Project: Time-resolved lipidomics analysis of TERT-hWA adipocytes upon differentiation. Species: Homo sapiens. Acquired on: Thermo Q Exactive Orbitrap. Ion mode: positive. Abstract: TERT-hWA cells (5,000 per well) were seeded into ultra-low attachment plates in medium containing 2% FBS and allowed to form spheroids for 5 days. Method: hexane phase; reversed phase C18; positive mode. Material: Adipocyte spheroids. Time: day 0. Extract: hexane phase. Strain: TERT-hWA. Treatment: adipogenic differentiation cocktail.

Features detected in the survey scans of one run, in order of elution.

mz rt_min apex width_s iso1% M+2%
359.2543 6.22 6.7e4 480 - -
294.8660 6.22 3.0e4 37 - -
962.6357 6.27 1.7e5 19 60 25
967.5918 6.27 1.3e5 19 58 -
990.6675 6.27 5.6e4 16 - -
280.2123 6.27 4.2e4 48 - -
482.3248 6.31 5.0e4 45 - -
434.3850 6.31 2.9e4 13 - -
504.8596 6.40 1.2e5 638 - -
521.2699 6.40 7.9e4 13 - -
831.5758 6.40 7.7e4 59 62 -
622.3901 6.40 4.5e4 11 - -
252.9975 6.40 3.0e4 59 - -
326.2689 6.44 2.9e4 24 - -
648.4269 6.49 9.4e4 8 - -
324.3265 6.53 1.8e5 11 - -
375.0669 6.53 4.0e4 276 - -
399.1785 6.53 3.3e4 72 - -
462.1474 6.53 3.2e4 24 - -
399.3476 6.58 4.7e4 43 - -
345.3369 6.58 3.9e4 29 - -
672.7783 6.62 4.6e4 400 - -
300.1810 6.62 4.3e4 67 - -
688.7639 6.62 4.2e4 80 - -
563.8221 6.62 3.7e4 281 - -
253.1427 6.62 3.3e4 75 - -
253.2161 6.62 3.1e4 32 - -
552.4840 6.67 5.4e4 37 - -
373.1398 6.67 5.4e4 573 - -
476.3736 6.67 3.9e4 16 - -
310.2231 6.67 3.4e4 56 - -
421.8891 6.67 3.4e4 45 - -
325.1627 6.67 3.2e4 45 - -
453.2994 6.67 3.2e4 13 - -
611.3717 6.71 1.7e5 8 - -
627.3457 6.71 1.5e5 11 - -
442.3898 6.71 1.1e5 11 - -
326.3421 6.71 1.1e5 50 - -
283.1905 6.71 3.3e4 16 - -
431.3166 6.71 3.3e4 13 - -
411.1727 6.71 3.1e4 11 - -
709.8256 6.75 3.7e4 53 - -
307.8572 6.75 3.5e4 67 - -
631.8098 6.75 3.4e4 27 - -
350.9874 6.75 3.3e4 29 - -
554.7857 6.75 2.9e4 21 - -
404.3316 6.80 1.2e5 11 - -
348.9905 6.80 3.3e4 61 - -
508.4579 6.84 7.1e4 27 - -
538.8004 6.84 5.7e4 410 - -
377.3271 6.84 3.3e4 133 - -
493.3508 6.89 1.3e5 32 - -
373.0698 6.89 4.0e4 104 - -
253.1802 6.93 1.5e5 19 - -
383.4000 6.93 9.4e4 11 - -
376.2978 6.93 8.8e4 11 - -
355.3685 6.93 7.8e4 11 - -
509.3253 6.93 7.2e4 21 - -
251.1644 6.93 4.9e4 48 - -
364.2337 6.93 4.6e4 394 - -
336.2386 6.93 4.3e4 72 - -
496.3407 6.93 4.1e4 16 - -
517.3323 6.98 1.6e5 11 - -
488.3955 6.98 1.6e5 35 28 -
516.4269 6.98 1.2e5 32 33 -
595.3766 6.98 1.1e5 11 - -
376.0604 6.98 9.8e4 485 - -
571.3794 6.98 4.4e4 19 - -
390.2494 6.98 4.3e4 117 - -
295.2269 6.98 4.1e4 158 - -
352.2484 6.98 3.3e4 27 - -
352.1033 6.98 3.1e4 53 - -
464.4317 7.02 9.4e4 21 - -
494.3539 7.02 3.6e4 19 - -
260.1496 7.02 3.3e4 69 - -
489.8767 7.02 3.2e4 27 - -
567.8926 7.02 3.1e4 45 - -
327.1783 7.02 2.9e4 19 - -
580.2289 7.06 1.4e5 29 - -
411.1726 7.06 3.5e4 16 - -
480.3543 7.11 7.8e4 45 - -
582.2276 7.11 4.5e4 21 - -
392.2656 7.11 3.3e4 27 - -
290.1601 7.11 3.3e4 66 - -
445.3319 7.15 1.2e5 29 - -
490.3897 7.15 1.0e5 29 34 -
467.3142 7.15 8.9e4 29 36 -
804.2650 7.15 7.0e4 11 - -
448.4005 7.15 6.2e4 53 - -
322.2228 7.15 4.8e4 319 - -
400.9039 7.15 3.5e4 56 - -
564.8152 7.15 3.0e4 27 - -
581.2301 7.20 6.9e4 29 - -
340.3578 7.20 5.4e4 16 - -
284.1863 7.20 4.9e4 394 - -
371.1014 7.20 4.6e4 43 - -
687.4157 7.24 1.7e5 11 - -
420.4054 7.24 1.2e5 24 - -
541.2960 7.24 1.2e5 11 - -
563.2780 7.24 7.5e4 11 - -
406.2444 7.24 3.8e4 131 - -
271.2271 7.24 3.6e4 27 - -
286.2743 7.24 3.4e4 16 - -
462.1469 7.24 3.2e4 27 - -
407.3346 7.24 3.2e4 21 - -
1159.6863 7.29 1.4e5 13 - -
1138.7575 7.29 1.0e5 11 82 -
564.3672 7.29 6.6e4 11 - -
352.2334 7.29 4.6e4 300 - -
316.2486 7.29 3.4e4 236 - -
538.1460 7.29 2.9e4 56 - -
294.2644 7.33 3.7e4 203 - -
308.2074 7.33 3.6e4 35 - -
252.9976 7.33 3.1e4 24 - -
511.3593 7.37 1.0e5 27 - -
447.3223 7.37 9.4e4 37 - -
901.6526 7.37 6.2e4 21 - -
910.7139 7.37 5.9e4 29 68 -
606.7878 7.37 5.6e4 520 - -
316.2123 7.37 5.0e4 400 - -
537.3181 7.37 4.4e4 29 - -
747.4822 7.37 4.3e4 32 - -
341.1577 7.37 3.8e4 88 - -
549.4716 7.42 1.8e5 43 20 -
931.6436 7.42 1.4e5 21 61 -
521.4404 7.42 1.1e5 43 - -
494.8301 7.42 1.0e5 579 - -
534.4163 7.42 7.4e4 32 - -
492.3762 7.42 6.9e4 35 - -
492.4637 7.42 4.7e4 13 - -
887.6381 7.42 4.4e4 21 - -
505.4009 7.42 4.4e4 35 - -
360.2383 7.42 3.6e4 214 - -
259.2056 7.42 3.5e4 35 - -
288.9556 7.42 3.5e4 88 - -
376.3790 7.46 8.8e4 37 - -
549.3371 7.46 5.0e4 19 - -
349.2377 7.46 4.9e4 45 - -
348.2386 7.46 4.7e4 112 - -
580.4586 7.46 4.3e4 32 - -
839.6374 7.46 3.5e4 13 - -
366.3734 7.51 2.0e5 11 - -
447.3735 7.51 8.6e4 37 - -
469.3647 7.51 8.6e4 37 - -
289.1799 7.51 7.6e4 32 - -
492.4354 7.51 5.9e4 32 - -
469.3572 7.51 5.1e4 35 - -
393.2880 7.51 4.6e4 67 - -
428.8390 7.51 4.5e4 437 - -
447.3894 7.51 4.4e4 13 - -
496.8270 7.51 3.4e4 66 - -
492.8847 7.51 3.2e4 21 - -
459.2542 7.55 1.7e5 11 - -
562.8180 7.55 8.6e4 533 - -
572.8476 7.55 8.6e4 373 - -
702.5374 7.55 4.1e4 101 - -
609.3350 7.60 1.2e5 11 - -
426.8421 7.60 1.2e5 606 - -
255.1957 7.60 4.8e4 313 - -
776.8069 7.60 3.5e4 19 - -
350.9873 7.60 3.1e4 19 - -
352.2483 7.60 3.0e4 19 - -
327.3819 7.64 3.1e4 61 - -
374.2539 7.64 2.9e4 27 - -
472.4378 7.68 1.9e5 11 - -
444.4056 7.68 1.8e5 13 - -
427.3801 7.68 9.5e4 11 - -
724.5073 7.68 8.0e4 11 - -
631.8096 7.68 3.5e4 153 - -
283.1906 7.68 3.2e4 19 - -
340.3578 7.73 1.0e5 11 - -
493.3703 7.73 7.1e4 13 - -
536.8034 7.73 6.3e4 399 - -
418.8103 7.73 4.0e4 78 - -
546.3433 7.73 3.1e4 19 - -
649.4025 7.77 1.8e5 8 - -
307.1906 7.77 1.6e5 14 - -
893.6861 7.77 6.2e4 27 - -
442.3902 7.77 3.4e4 29 - -
330.2642 7.77 3.3e4 27 - -
486.7978 7.77 3.0e4 43 - -
259.2057 7.77 2.8e4 61 - -
501.3185 7.82 3.4e4 21 - -
259.1527 7.82 3.1e4 24 - -
544.4374 7.86 1.4e5 11 - -
463.3196 7.86 1.3e5 40 30 -
280.2122 7.86 3.5e4 29 - -
253.2162 7.86 3.2e4 51 - -
330.2282 7.86 2.5e4 24 - -
562.4840 7.91 6.0e4 40 - -
873.6223 7.91 5.5e4 19 - -
834.7662 7.91 3.8e4 214 - -
320.2437 7.91 2.7e4 19 - -
468.8911 7.95 3.8e4 37 - -
281.1653 7.95 3.2e4 16 - -
496.3799 8.00 1.0e5 11 - -
448.4366 8.00 6.5e4 27 - -
400.9032 8.00 3.8e4 19 - -
302.2330 8.00 3.8e4 185 - -
496.8272 8.00 3.4e4 97 - -
